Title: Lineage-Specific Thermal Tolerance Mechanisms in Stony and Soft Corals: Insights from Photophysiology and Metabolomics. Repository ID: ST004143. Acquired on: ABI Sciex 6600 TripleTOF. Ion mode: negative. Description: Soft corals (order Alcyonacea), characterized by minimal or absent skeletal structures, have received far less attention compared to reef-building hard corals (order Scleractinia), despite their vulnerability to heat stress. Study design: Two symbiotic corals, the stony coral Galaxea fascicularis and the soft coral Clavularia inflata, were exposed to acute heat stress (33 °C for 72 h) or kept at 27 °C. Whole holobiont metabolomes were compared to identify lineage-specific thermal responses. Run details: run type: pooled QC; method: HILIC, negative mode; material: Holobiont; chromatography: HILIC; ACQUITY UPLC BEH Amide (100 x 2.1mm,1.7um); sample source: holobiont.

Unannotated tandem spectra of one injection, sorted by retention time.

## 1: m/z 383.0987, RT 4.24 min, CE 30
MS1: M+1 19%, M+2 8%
59.0143  14 / 61.9889  59 / 95.0112  35 / 159.0119  67 / 201.0219  13 /
241.0634  14 / 241.0787  41 / 301.0230  100

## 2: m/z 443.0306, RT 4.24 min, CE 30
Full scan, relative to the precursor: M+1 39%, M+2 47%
159.0132  10 / 203.0214  22 / 300.9775  27 / 301.0233  100

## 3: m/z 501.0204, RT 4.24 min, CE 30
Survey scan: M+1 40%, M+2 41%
201.0236  38 / 217.0011  100 / 359.0123  91

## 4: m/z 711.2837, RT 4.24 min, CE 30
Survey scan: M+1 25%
151.0084  6 / 483.2491  14 / 711.2874  100

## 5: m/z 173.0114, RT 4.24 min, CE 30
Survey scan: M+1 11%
76.9703  22 / 136.9342  100 / 154.9465  11

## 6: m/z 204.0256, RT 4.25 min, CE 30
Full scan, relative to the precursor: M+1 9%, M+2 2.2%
56.9642  14 / 59.0146  100 / 60.0172  60 / 61.0183  5 / 61.9918  20

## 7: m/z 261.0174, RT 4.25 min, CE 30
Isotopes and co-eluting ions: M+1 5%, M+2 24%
98.9565  100

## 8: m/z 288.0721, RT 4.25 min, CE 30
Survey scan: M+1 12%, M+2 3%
84.0815  12 / 130.0868  100

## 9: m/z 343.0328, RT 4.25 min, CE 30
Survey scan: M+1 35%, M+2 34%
59.0138  33 / 157.0337  18 / 201.0238  100

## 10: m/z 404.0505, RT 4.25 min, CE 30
300.9447  100 / 322.0569  41

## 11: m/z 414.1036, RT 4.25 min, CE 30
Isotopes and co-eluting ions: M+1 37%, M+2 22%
61.9867  17 / 130.0621  18 / 130.0857  54 / 272.0922  100

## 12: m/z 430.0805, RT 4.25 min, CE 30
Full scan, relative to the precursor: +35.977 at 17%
130.0867  46 / 272.0980  62 / 288.0697  100

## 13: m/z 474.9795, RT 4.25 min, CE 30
159.0153  22 / 217.0031  73 / 317.0010  100 / 332.9857  24

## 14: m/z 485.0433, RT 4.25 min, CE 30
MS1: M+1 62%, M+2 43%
130.0856  16 / 201.0245  100 / 448.8614  20

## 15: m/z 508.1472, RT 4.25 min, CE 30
113.0171  4 / 141.0139  7 / 241.0728  100 / 383.1046  40 / 421.2632  21

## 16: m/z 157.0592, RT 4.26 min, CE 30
59.0134  100 / 61.0210  6

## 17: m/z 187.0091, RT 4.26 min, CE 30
44.9965  37 / 59.0130  100 / 97.0128  14 / 99.0098  42

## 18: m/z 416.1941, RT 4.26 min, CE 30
107.0226  42 / 187.0719  46 / 198.0724  28 / 272.0999  100 / 379.9364  53

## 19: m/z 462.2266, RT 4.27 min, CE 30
59.0141  15 / 124.0034  6 / 169.0860  100 / 218.0998  42 / 318.9997  51 /
319.9696  15 / 319.9892  10 / 388.1961  97 / 401.9691  34 / 426.0308  35

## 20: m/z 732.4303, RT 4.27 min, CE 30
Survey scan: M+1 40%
130.0918  3 / 732.4374  100

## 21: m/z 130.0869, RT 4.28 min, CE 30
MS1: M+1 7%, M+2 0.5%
130.0916  100

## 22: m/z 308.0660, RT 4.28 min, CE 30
130.0852  50 / 147.0486  100 / 164.0720  56 / 176.9680  44 / 230.0328  50

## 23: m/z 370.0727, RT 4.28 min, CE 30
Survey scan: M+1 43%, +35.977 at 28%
59.0121  14 / 130.0898  72 / 245.0449  71 / 288.0690  100

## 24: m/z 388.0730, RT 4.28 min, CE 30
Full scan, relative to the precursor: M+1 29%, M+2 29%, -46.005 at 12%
61.9895  46 / 130.0860  40 / 164.0684  30 / 288.0661  100

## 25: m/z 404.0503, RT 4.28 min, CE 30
228.0470  100 / 300.9511  69

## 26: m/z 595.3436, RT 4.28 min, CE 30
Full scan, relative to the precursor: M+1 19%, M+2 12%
296.1553  1 / 412.2473  4 / 412.2691  1 / 427.2374  5 / 595.3448  100

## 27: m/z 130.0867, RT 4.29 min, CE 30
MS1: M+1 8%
44.9984  100

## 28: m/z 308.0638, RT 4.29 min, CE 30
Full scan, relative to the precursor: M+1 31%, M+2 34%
130.0892  43 / 158.9617  18 / 164.0675  18 / 176.9700  38 / 230.0319  100

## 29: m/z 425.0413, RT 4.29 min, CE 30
59.0153  17 / 61.9888  18 / 201.0253  100 / 255.0354  10

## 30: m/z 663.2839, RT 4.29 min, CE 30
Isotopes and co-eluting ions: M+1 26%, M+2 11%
78.9645  3 / 130.0820  22 / 153.0001  14 / 171.0016  41 / 435.2336  65 /
435.2591  32 / 663.2793  100

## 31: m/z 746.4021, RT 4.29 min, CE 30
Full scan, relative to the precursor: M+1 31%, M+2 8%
746.3524  6 / 746.4047  100 / 746.4601  2

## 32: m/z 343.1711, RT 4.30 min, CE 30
59.0143  46 / 130.0881  8 / 157.0348  16 / 201.0263  100

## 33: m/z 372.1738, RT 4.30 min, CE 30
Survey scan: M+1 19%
59.0142  5 / 61.9856  5 / 74.0275  6 / 85.0629  8 / 101.0713  8 /
130.0511  18 / 130.0869  17 / 139.0939  8 / 143.0818  23 / 166.0873  19 /
174.9923  5 / 184.0990  10 / 187.0714  100 / 201.0804  13 / 202.1058  28 /
212.0781  48 / 228.0544  18 / 241.0081  15 / 272.1015  8 / 354.0753  22 /
372.1712  11

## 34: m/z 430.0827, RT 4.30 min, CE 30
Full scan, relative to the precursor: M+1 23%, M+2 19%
130.0858  9 / 216.9951  5 / 217.0053  6 / 272.0930  16 / 288.0736  100

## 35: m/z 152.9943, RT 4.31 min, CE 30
78.9605  100

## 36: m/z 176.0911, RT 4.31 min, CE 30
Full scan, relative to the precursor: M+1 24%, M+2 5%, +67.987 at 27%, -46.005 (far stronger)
59.0143  100

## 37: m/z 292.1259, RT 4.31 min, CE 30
59.0132  21 / 130.0900  63 / 144.0815  100

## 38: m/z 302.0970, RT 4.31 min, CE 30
59.0138  78 / 99.0227  34 / 115.0219  24 / 159.0135  100 / 160.0198  79 /
284.0125  95

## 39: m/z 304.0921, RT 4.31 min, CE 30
46.9984  69 / 59.0159  96 / 61.9867  20 / 99.0541  100 / 147.0528  91

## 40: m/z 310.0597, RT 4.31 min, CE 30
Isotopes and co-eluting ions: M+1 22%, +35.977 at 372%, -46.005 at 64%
61.9873  21 / 89.0237  13 / 130.0854  100
